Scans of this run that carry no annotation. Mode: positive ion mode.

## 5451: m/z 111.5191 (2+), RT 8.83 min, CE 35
42.0337 28
75.9351 14
88.5029 100
93.9456 4
97.5081 34
100.0108 51
111.5188 10
116.9616 58
134.9721 19
157.9881 7

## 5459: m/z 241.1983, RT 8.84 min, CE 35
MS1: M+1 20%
75.0258 100
93.0363 66
116.0523 6

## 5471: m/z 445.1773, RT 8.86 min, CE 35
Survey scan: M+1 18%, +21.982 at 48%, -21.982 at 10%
201.0462 42
219.0568 100
245.0724 78
273.0674 7
291.0780 14
445.1766 15

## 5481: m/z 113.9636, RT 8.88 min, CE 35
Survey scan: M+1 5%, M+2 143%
40.9871 10
41.0384 4
42.0336 16
44.0493 4
58.9975 7
62.0235 10
71.0288 100
80.0340 18
82.0134 11
100.0239 5

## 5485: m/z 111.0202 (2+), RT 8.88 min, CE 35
42.0337 28
43.0177 4
75.9351 11
88.5029 100
97.0093 5
97.5082 39
100.0109 67
116.9616 57
134.9721 29
157.9881 10

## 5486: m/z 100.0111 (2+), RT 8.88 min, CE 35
41.0385 24
43.0177 100
44.0129 38
55.0176 28
55.0540 79
56.0492 25
58.0285 60
72.0441 35
72.0805 35
82.0648 29

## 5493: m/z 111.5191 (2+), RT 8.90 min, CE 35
42.0337 20
75.9351 12
88.5029 100
97.5082 13
100.0109 27
116.9616 53
134.9720 8

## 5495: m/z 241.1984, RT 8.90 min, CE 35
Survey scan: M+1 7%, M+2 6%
75.0258 100
93.0363 81
116.0523 8

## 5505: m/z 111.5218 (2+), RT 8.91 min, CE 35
42.0337 22
75.9351 11
88.5029 100
97.5081 18
100.0109 31
111.5188 4
116.9616 54
134.9721 12

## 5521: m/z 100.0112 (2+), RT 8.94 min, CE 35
42.0337 42
43.0177 82
44.0129 52
55.0176 38
55.0540 100
56.0492 40
58.0285 64
72.0806 36
83.0853 33
178.2923 41

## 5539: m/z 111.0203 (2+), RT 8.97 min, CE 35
42.0337 28
75.9352 13
88.5030 100
97.0094 5
97.5083 38
100.0110 72
115.9639 4
116.9618 58
134.9724 29
157.9884 10

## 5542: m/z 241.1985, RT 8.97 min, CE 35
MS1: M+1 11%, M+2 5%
75.0258 100
93.0363 70
115.0571 4
116.0523 7

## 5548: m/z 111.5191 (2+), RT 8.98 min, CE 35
42.0337 24
75.9351 12
88.5029 100
97.5081 20
100.0108 33
111.5188 4
116.9616 56
134.9721 12

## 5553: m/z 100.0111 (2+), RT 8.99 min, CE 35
43.0177 99
44.0129 73
55.0177 44
55.0540 100
56.0492 44
58.0285 73
72.0440 36
72.0805 48
77.0415 33
82.0648 32

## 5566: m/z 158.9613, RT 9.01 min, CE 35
46.0286 6
55.9342 23
59.9300 13
72.0441 6
72.9369 13
75.0258 7
75.9352 8
76.9327 100
94.9433 35
117.9592 38

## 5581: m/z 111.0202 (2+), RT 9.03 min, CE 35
42.0337 32
75.9351 15
88.5030 100
93.9457 5
97.5083 37
100.0110 68
115.9639 5
116.9617 64
134.9723 35
157.9883 12

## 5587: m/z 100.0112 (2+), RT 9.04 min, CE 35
43.0177 73
44.0129 38
55.0178 24
55.0540 69
58.0285 36
58.0650 24
72.0441 31
72.0805 27
83.0853 26
178.2872 100

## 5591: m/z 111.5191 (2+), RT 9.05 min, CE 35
42.0337 22
75.9351 10
88.5029 100
97.5081 18
100.0108 33
111.5188 5
116.9616 54
134.9721 12

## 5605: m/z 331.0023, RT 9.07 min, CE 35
98.9838 100

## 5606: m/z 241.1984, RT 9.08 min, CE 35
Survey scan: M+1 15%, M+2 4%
75.0258 78
93.0363 100
115.0570 4
116.0522 31
241.1979 4

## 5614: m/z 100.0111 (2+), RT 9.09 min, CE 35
43.0177 87
44.0129 53
44.0494 29
55.0176 40
55.0540 100
58.0285 49
58.0649 29
72.0442 31
72.0806 30
178.2907 81

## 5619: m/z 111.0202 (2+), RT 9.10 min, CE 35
42.0337 32
75.9352 12
88.5030 100
97.0094 4
97.5083 38
100.0110 73
115.9639 4
116.9617 62
134.9723 33
157.9884 14

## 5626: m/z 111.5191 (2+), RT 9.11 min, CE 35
42.0337 24
75.9351 12
88.5029 100
97.5081 19
100.0108 35
111.5188 5
116.9616 58
134.9721 13
157.9879 4

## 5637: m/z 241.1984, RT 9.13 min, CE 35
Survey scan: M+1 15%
75.0258 94
93.0363 100
115.0569 5
116.0522 25
241.1975 5

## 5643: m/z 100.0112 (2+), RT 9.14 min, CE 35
42.0337 34
43.0177 97
44.0129 49
55.0540 100
56.0492 30
58.0285 38
58.0648 40
72.0441 51
72.0805 48
178.2859 33

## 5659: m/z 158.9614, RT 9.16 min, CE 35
55.9342 14
59.9300 15
72.0442 5
72.0805 5
72.9369 6
75.9351 8
76.9327 100
94.9432 26
117.9591 40
135.9695 4

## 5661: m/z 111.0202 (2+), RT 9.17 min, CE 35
42.0337 32
75.9352 14
88.5030 100
93.9457 4
97.5083 39
100.0110 73
116.9617 68
134.9723 37
157.9883 14

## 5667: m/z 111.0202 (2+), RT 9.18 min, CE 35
42.0337 34
75.9352 14
88.5030 100
89.0046 4
93.9457 4
97.5082 36
100.0110 71
116.9617 69
134.9723 35
157.9883 14

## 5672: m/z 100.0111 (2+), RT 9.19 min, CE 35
43.0177 81
50.7255 26
55.0176 36
55.0540 100
56.0492 37
58.0285 52
72.0441 49
72.0805 40
82.0648 29
178.2865 95

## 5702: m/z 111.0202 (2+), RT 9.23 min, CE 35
42.0337 32
75.9352 12
88.5030 100
93.9457 4
97.5082 37
100.0109 70
116.9617 66
134.9723 34
157.9883 14

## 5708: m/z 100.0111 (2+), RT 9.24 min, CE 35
43.0177 68
44.0129 41
44.0493 25
55.0176 25
55.0540 100
58.0285 49
72.0441 28
72.0805 46
178.2827 33
178.2923 56

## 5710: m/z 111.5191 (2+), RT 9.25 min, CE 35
42.0337 23
75.9351 12
88.5029 100
97.5082 20
100.0109 35
111.5188 6
116.9616 60
134.9721 13
157.9881 4

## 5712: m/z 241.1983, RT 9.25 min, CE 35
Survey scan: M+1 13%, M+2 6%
75.0258 100
93.0363 73
115.0571 5
116.0523 8

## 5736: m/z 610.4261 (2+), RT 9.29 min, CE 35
89.0594 100
101.0956 17
133.0854 65
145.1219 49
149.6049 32
149.6153 40
149.6251 26
177.1116 26
189.1480 20
610.4246 22

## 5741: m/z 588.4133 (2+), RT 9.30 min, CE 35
87.0437 16
89.0593 100
101.0957 19
133.0854 57
145.1218 44
149.6044 20
149.6146 26
149.6248 16
177.1116 23
189.1480 21

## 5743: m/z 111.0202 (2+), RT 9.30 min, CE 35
42.0337 39
75.9352 16
88.5030 100
93.9457 5
97.5083 40
100.0110 84
116.9617 81
134.9723 42
157.9883 18

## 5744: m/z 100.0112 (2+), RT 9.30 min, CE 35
43.0177 100
44.0130 53
55.0177 30
55.0540 97
56.0493 39
58.0285 59
72.0441 43
72.0806 38
77.0415 33
178.2858 33

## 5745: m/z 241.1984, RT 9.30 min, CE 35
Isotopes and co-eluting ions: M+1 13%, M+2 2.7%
75.0258 100
93.0363 72
115.0570 5
116.0523 8

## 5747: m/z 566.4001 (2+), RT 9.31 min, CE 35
87.0438 13
89.0594 100
101.0958 14
103.0750 8
133.0856 37
145.1220 35
149.6054 9
149.6155 11
177.1118 15
189.1482 14

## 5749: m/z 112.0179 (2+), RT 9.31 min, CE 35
42.0337 34
75.9352 15
88.5030 100
93.9457 5
97.5083 38
100.0110 82
100.5127 5
116.9617 78
134.9723 41
157.9884 17

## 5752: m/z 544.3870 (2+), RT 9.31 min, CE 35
87.0439 11
89.0595 89
101.0960 12
104.1068 18
133.0857 32
145.1221 30
177.1120 11
184.0732 100
189.1484 14
485.2638 14

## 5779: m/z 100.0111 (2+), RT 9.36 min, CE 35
43.0177 100
44.0129 39
50.7256 21
55.0540 78
56.0493 28
58.0285 34
72.0440 28
72.0805 34
82.0650 22
178.2858 26

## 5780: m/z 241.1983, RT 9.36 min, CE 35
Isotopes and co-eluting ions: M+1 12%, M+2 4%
75.0258 100
93.0363 71
115.0570 4
116.0522 8

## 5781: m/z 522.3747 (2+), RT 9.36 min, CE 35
86.0963 11
89.0596 21
104.1068 74
124.9997 4
133.0858 8
145.1222 8
184.0732 100
504.3438 12

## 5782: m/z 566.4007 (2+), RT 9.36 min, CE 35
87.0438 14
89.0594 100
101.0957 13
103.0750 20
133.0855 45
145.1220 22
147.1013 10
159.1375 21
177.1120 15
203.1637 10

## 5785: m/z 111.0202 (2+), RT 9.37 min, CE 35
42.0337 35
75.9352 15
88.5030 100
93.9457 5
97.5082 41
100.0109 77
116.9617 76
134.9723 41
157.9883 16
178.2886 4

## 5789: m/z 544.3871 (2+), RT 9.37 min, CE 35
87.0438 11
89.0595 66
101.0959 11
104.1067 18
133.0857 35
145.1221 13
159.1378 14
177.1120 11
184.0732 100
485.2643 13

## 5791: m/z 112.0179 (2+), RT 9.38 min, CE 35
42.0337 36
58.9324 5
75.9352 17
88.5030 100
97.5082 37
100.0110 82
100.5126 5
116.9617 83
134.9723 42
157.9883 18

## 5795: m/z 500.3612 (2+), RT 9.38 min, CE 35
87.0437 12
89.0594 100
101.0957 17
103.0749 12
133.0855 34
145.1219 36
147.1012 11
177.1118 13
189.1481 12
203.1638 12

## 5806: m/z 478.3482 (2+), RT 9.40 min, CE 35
87.0438 11
89.0594 100
101.0958 17
103.0750 12
131.1063 11
133.0856 30
145.1220 37
147.1012 10
189.1481 13
203.1639 10

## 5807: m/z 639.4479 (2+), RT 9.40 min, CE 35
89.0594 100
133.0855 47
145.1219 48
147.1011 14
149.6069 17
149.6175 18
177.1118 23
189.1482 21
191.1273 15
639.4463 27

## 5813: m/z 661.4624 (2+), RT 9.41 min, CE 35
89.0593 100
133.0855 48
145.1218 38
149.6114 26
149.6216 20
159.1374 29
177.1117 19
184.0728 20
203.1637 24
644.4639 23

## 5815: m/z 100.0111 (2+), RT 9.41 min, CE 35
42.0337 29
43.0177 81
44.0129 37
55.0540 100
56.0492 28
58.0285 39
72.0442 27
72.0805 53
75.0259 25
178.2922 34

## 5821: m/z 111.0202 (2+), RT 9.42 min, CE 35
42.0337 35
58.9325 4
75.9352 15
88.5030 100
93.9456 5
97.5082 40
100.0110 80
116.9617 79
134.9723 40
157.9883 18

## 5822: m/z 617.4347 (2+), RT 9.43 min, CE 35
89.0593 100
101.0957 22
131.1062 14
133.0854 46
145.1218 53
147.1011 14
177.1117 20
189.1481 23
191.1272 14
203.1635 18

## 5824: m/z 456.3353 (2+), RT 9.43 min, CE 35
87.0438 10
89.0594 100
101.0957 17
103.0750 13
133.0855 24
145.1219 37
147.1012 12
189.1481 13
191.1273 10
203.1638 12

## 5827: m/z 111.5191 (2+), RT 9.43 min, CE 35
42.0337 37
75.9352 17
88.5030 100
93.9457 5
97.5083 41
100.0110 83
111.5190 30
116.9617 84
134.9723 45
157.9883 20

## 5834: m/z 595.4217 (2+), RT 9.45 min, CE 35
89.0593 100
101.0957 18
133.0854 48
145.1218 54
147.1011 13
177.1116 23
178.2885 23
189.1480 26
191.1273 17
595.4221 17

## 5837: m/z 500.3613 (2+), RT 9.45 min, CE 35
89.0594 37
91.0539 7
93.0695 7
95.0852 7
103.0750 12
131.0851 7
133.0855 21
159.1375 13
359.2575 100
360.2608 8

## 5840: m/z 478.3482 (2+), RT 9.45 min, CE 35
87.0437 15
89.0594 100
101.0957 14
103.0750 23
133.0855 48
145.1219 18
147.1012 16
159.1375 32
178.2891 14
203.1636 16

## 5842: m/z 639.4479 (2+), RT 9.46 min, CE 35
87.0437 16
89.0593 100
101.0957 18
133.0854 84
145.1218 35
159.1375 31
177.1116 32
191.1272 23
203.1635 21
639.4464 42

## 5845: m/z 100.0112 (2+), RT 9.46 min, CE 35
42.0337 27
43.0177 75
44.0130 27
44.0494 29
55.0177 31
55.0540 100
56.0492 32
58.0285 49
72.0441 32
72.0805 49

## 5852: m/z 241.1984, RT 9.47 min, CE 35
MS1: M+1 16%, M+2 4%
75.0258 100
93.0363 67
115.0570 5
116.0523 7
241.1978 4

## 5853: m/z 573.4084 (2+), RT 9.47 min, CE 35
87.0438 13
89.0594 100
101.0958 15
103.0750 12
133.0856 35
145.1220 39
177.1118 12
189.1483 15
191.1275 11
203.1638 11

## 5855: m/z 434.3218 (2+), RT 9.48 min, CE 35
89.0594 100
101.0594 12
101.0957 16
103.0750 17
133.0855 28
145.1220 30
147.1012 14
149.6106 12
159.1376 15
203.1637 14

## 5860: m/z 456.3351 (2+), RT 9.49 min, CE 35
87.0438 14
89.0594 100
103.0750 23
133.0855 40
145.1220 17
147.1012 18
159.1376 27
178.2882 16
191.1275 13
415.2816 24

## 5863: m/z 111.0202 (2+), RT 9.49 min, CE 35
42.0337 40
58.9324 6
75.9352 18
88.5030 100
93.9457 5
97.5082 45
100.0110 94
116.9617 86
134.9723 49
157.9883 22

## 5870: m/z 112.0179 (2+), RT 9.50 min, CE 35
42.0337 26
75.9351 14
88.5029 100
89.0045 4
97.5081 21
100.0108 38
116.9616 67
134.9721 16
157.9880 5

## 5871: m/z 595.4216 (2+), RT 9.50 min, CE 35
89.0593 100
101.0957 19
103.0750 19
133.0854 70
145.1218 35
159.1374 36
177.1116 28
178.2884 32
203.1634 17
595.4213 18

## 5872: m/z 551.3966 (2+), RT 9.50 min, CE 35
89.0594 100
101.0958 16
103.0750 12
131.1063 12
133.0855 36
145.1220 43
147.1013 12
177.1118 12
189.1481 17
203.1637 12

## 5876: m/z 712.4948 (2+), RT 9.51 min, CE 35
101.0957 23
133.0854 100
145.1219 57
177.1117 36
178.2884 32
186.0758 23
189.1481 33
203.1637 24
204.0862 50
712.4940 86

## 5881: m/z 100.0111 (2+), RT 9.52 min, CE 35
42.0336 36
43.0177 83
44.0130 36
55.0176 35
55.0540 100
58.0285 37
72.0441 38
72.0804 51
77.0414 38
178.2867 80

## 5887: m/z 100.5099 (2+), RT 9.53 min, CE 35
42.0337 9
43.0177 55
55.0540 11
59.0602 28
60.0442 100
178.2925 5

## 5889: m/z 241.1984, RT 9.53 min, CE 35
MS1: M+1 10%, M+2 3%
75.0258 100
93.0363 68
115.0570 7
116.0523 9
241.1977 4

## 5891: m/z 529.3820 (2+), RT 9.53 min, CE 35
89.0594 100
101.0957 19
103.0750 16
133.0855 32
145.1220 39
147.1012 13
177.1118 13
189.1481 16
191.1274 13
203.1637 13

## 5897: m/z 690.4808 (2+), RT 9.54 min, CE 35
101.0957 22
133.0854 100
145.1219 53
147.1011 25
159.1375 30
177.1117 36
184.0730 51
189.1481 24
191.1274 24
690.4803 85

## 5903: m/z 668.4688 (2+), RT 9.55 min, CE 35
89.0594 100
101.0957 18
133.0854 59
145.1219 42
149.6088 16
149.6192 15
177.1116 24
189.1480 20
191.1272 16
668.4666 47

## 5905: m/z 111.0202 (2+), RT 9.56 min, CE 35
42.0337 39
58.9324 4
75.9351 17
88.5029 100
93.9456 5
97.5082 43
100.0108 90
116.9616 89
134.9721 49
157.9880 21

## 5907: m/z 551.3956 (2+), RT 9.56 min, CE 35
89.0594 100
101.0957 17
103.0749 25
133.0855 52
145.1219 22
147.1012 15
159.1375 31
177.1116 15
178.2867 19
203.1637 14

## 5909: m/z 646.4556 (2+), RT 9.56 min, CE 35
89.0594 100
101.0957 16
133.0854 53
145.1219 49
147.1011 14
149.6158 18
177.1117 17
189.1480 23
191.1273 18
646.4537 33

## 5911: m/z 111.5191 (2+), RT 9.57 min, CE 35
42.0337 37
75.9352 16
88.5030 100
97.5083 36
100.0110 81
100.5127 5
111.5190 29
116.9617 88
134.9723 46
157.9884 20

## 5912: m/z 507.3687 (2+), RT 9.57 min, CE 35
89.0594 100
101.0957 20
103.0750 15
133.0855 30
145.1220 41
147.1012 14
159.1375 12
189.1481 14
191.1275 12
203.1637 14

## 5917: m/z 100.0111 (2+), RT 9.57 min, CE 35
42.0336 21
43.0177 91
44.0129 19
44.0493 16
55.0540 70
58.0285 34
72.0441 16
72.0805 35
77.0415 19
178.2880 100

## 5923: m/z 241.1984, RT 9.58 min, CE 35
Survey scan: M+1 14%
75.0257 98
93.0362 100
115.0569 8
116.0521 30
241.1974 6

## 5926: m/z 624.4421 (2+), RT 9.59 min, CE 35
89.0593 100
101.0956 16
131.1062 16
133.0854 47
145.1218 51
177.1116 20
189.1480 24
191.1272 19
203.1634 16
624.4399 27

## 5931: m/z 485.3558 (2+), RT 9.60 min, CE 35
89.0594 100
101.0957 18
103.0750 15
131.1063 12
133.0855 22
145.1220 41
147.1012 14
189.1481 15
191.1274 12
203.1637 12

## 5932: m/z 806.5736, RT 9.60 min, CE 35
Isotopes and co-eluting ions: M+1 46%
86.0961 13
89.0594 5
124.9995 10
184.0732 100
185.0766 12

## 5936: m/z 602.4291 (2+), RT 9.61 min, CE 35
89.0593 100
101.0957 18
133.0854 45
145.1218 59
147.1011 18
177.1118 18
178.2874 16
189.1480 29
191.1273 19
602.4275 23

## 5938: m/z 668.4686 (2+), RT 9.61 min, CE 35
89.0593 100
103.0749 30
133.0854 84
145.1219 27
147.1011 19
159.1375 57
177.1117 27
178.2917 21
203.1635 22
668.4665 71

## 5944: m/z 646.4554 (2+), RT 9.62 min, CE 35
89.0593 100
103.0750 21
133.0854 62
145.1217 29
147.1010 17
159.1374 28
177.1117 20
178.2863 36
203.1635 18
646.4537 42

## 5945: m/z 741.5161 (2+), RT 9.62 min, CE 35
101.0958 21
103.0750 16
133.0856 75
145.1220 64
147.1013 19
149.6106 17
177.1120 29
189.1483 35
600.5078 19
741.5179 100

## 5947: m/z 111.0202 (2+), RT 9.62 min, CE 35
42.0337 39
58.9324 5
75.9352 18
88.5030 100
93.9457 5
97.5082 41
100.0109 86
116.9617 91
134.9723 46
157.9883 22

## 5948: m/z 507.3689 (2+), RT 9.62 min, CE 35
87.0438 15
89.0595 100
101.0959 18
103.0751 32
133.0857 43
145.1222 21
147.1015 16
159.1378 42
191.1278 14
203.1641 14

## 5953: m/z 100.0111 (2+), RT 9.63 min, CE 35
42.0337 33
43.0177 100
44.0129 31
44.0494 29
55.0540 82
56.0492 32
58.0285 33
58.0650 22
72.0805 43
77.0415 26

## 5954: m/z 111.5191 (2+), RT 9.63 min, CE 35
42.0337 31
58.9324 5
75.9351 15
88.5029 100
97.5082 24
100.0108 44
111.5188 9
116.9616 74
134.9721 17
157.9881 7

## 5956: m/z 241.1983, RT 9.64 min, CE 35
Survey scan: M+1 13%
75.0258 100
93.0363 70
115.0570 6
116.0522 9
241.1976 5

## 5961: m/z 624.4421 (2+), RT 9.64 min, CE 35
89.0594 100
103.0749 25
131.1062 21
133.0854 69
145.1220 38
159.1375 47
178.2846 29
191.1274 22
203.1637 21
624.4398 26

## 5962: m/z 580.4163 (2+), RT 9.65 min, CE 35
89.0594 100
101.0957 20
131.1061 17
133.0854 43
145.1219 61
147.1012 17
177.1116 21
189.1480 26
191.1272 20
203.1635 17

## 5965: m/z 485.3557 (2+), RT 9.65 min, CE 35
89.0595 100
101.0596 12
101.0959 18
103.0752 33
133.0858 44
145.1223 20
147.1015 19
159.1379 40
191.1279 13
203.1642 17

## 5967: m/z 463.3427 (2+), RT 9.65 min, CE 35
89.0594 100
101.0958 19
103.0750 22
131.1063 11
133.0855 26
145.1220 33
147.1012 17
159.1376 22
191.1274 13
203.1637 19

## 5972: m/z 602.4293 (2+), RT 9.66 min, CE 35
89.0594 100
103.0750 25
133.0854 61
145.1218 34
147.1012 20
159.1375 36
177.1117 22
178.2917 29
203.1637 23
602.4261 24

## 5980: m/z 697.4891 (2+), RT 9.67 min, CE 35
101.0957 29
103.0750 23
131.1062 22
133.0855 100
145.1220 94
147.1012 33
177.1117 37
189.1481 45
191.1273 29
697.4893 81

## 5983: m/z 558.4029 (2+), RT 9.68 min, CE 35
87.0438 12
89.0594 100
101.0958 17
103.0750 14
131.1063 13
133.0856 33
145.1220 43
147.1012 15
189.1482 18
191.1275 13

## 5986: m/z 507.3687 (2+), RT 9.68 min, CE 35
89.0594 100
101.0594 19
103.0750 39
115.1114 16
133.0856 54
147.1013 21
159.1376 39
177.1121 16
184.0731 18
507.3649 27

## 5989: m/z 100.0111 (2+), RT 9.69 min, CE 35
43.0177 73
44.0130 23
55.0540 100
56.0493 21
58.0285 37
72.0441 33
72.0805 65
77.0414 27
79.0206 18
83.0853 22

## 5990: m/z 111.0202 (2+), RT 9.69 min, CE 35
42.0337 30
58.9324 4
75.9351 15
88.5029 100
97.5082 22
100.0109 43
116.9616 70
134.9721 18
157.9881 6

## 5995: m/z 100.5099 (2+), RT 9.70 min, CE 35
42.0337 10
43.0177 50
55.0540 10
59.0602 23
60.0442 100

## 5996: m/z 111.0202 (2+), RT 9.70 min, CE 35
42.0337 29
75.9351 14
88.5029 100
89.0046 4
97.5082 24
100.0109 43
116.9616 69
134.9721 18
157.9880 6

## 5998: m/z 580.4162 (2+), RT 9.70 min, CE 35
89.0593 100
103.0749 31
133.0854 66
145.1218 33
147.1010 24
159.1375 49
177.1118 23
178.2852 33
191.1274 26
203.1636 24

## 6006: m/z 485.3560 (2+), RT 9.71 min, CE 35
87.0437 16
89.0594 100
101.0594 16
103.0750 39
133.0855 53
147.1012 19
149.6114 18
149.6216 16
159.1375 33
191.1274 17

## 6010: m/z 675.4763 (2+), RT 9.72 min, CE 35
133.0857 10
145.1222 8
159.1378 5
177.1121 4
178.2864 4
184.0733 100
203.1641 4

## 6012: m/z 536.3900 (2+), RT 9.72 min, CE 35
89.0594 100
101.0957 18
103.0750 15
104.1066 16
133.0856 28
145.1220 42
147.1012 15
159.1376 14
184.0731 25
203.1638 16

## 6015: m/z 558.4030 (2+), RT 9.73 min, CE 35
87.0438 16
89.0594 100
101.0958 15
103.0750 22
133.0856 44
145.1219 25
147.1012 16
159.1376 30
177.1118 14
203.1638 17

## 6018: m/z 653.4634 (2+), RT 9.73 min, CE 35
89.0594 100
101.0957 19
133.0854 45
145.1219 53
147.1011 18
177.1118 17
189.1481 22
191.1273 19
203.1637 19
653.4619 31

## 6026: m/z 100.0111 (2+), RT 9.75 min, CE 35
42.0337 36
43.0177 67
44.0130 24
44.0494 23
55.0176 27
55.0540 100
58.0285 34
72.0805 37
75.0259 19
77.0414 28

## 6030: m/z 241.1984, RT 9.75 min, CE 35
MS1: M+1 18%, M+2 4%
75.0258 100
93.0363 66
115.0570 8
116.0523 9
241.1979 5

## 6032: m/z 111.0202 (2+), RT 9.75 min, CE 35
42.0337 41
58.9325 5
75.9352 18
88.5030 100
93.9457 5
97.5083 38
100.0110 94
116.9617 97
134.9723 52
157.9884 24

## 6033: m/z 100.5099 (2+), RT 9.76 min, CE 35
42.0337 10
43.0177 55
55.0540 12
59.0601 28
60.0441 100
72.0805 4
178.2823 4
178.2924 7

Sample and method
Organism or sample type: Homo sapiens
Mass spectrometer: Thermo Orbitrap Fusion Lumos Tribrid
Study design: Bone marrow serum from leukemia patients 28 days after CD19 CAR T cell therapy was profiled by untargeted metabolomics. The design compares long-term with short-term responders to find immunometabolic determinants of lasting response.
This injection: material: bone marrow serum; time: day 28 after CAR T infusion; clinical group: leukemia, short-term responder to CD19 CAR T therapy; method: reversed-phase positive; treatment: CD19 CAR T cell therapy
Study: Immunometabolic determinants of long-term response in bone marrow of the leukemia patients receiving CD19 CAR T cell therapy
